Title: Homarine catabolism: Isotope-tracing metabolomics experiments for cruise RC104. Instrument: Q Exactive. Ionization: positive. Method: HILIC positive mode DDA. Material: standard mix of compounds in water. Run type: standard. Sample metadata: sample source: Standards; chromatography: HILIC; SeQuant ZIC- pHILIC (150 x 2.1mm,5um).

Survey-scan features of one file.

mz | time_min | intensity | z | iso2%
106.0499 | 8.48 | 1.1e4 | - | -
232.9631 | 8.48 | 8.6e3 | - | -
151.0117 | 8.48 | 6.9e3 | - | -
272.1426 | 8.48 | 6.6e3 | - | -
101.9846 | 8.48 | 6.5e3 | - | -
231.9291 | 8.50 | 9.1e3 | - | -
115.9643 | 8.50 | 7.1e3 | - | -
210.0224 | 8.53 | 1.1e4 | - | -
198.0088 | 8.53 | 7.3e3 | - | -
226.0159 | 8.53 | 7.0e3 | - | -
148.0604 | 8.57 | 2.7e4 | - | -
135.1017 | 8.57 | 7.7e3 | - | -
143.0551 | 8.57 | 6.9e3 | - | -
196.0969 | 8.60 | 2.0e4 | - | -
107.0706 | 8.60 | 1.2e4 | - | -
137.1074 | 8.60 | 8.5e3 | - | -
284.9269 | 8.60 | 7.4e3 | - | -
67.0298 | 8.60 | 6.8e3 | - | -
190.0825 | 8.62 | 1.9e4 | - | -
232.0042 | 8.62 | 1.0e4 | - | -
96.9577 | 8.65 | 1.2e4 | - | -
96.0449 | 8.65 | 1.1e4 | - | -
188.9416 | 8.65 | 9.1e3 | - | -
117.1025 | 8.65 | 6.6e3 | - | -
144.9274 | 8.67 | 1.9e4 | - | -
144.0655 | 8.67 | 1.3e4 | - | -
261.9461 | 8.67 | 1.2e4 | - | -
288.9242 | 8.67 | 1.0e4 | - | -
195.1212 | 8.67 | 8.3e3 | - | -
170.1288 | 8.67 | 7.8e3 | - | -
109.1015 | 8.67 | 7.3e3 | - | -
179.0540 | 8.67 | 7.2e3 | - | -
188.0917 | 8.67 | 7.0e3 | - | -
95.0491 | 8.69 | 1.7e4 | - | -
131.0816 | 8.69 | 1.5e4 | - | -
116.0709 | 8.69 | 1.3e4 | - | -
83.0212 | 8.69 | 1.0e4 | - | -
202.9216 | 8.69 | 1.0e4 | - | -
226.9365 | 8.69 | 9.2e3 | - | -
304.2481 | 8.69 | 8.8e3 | - | -
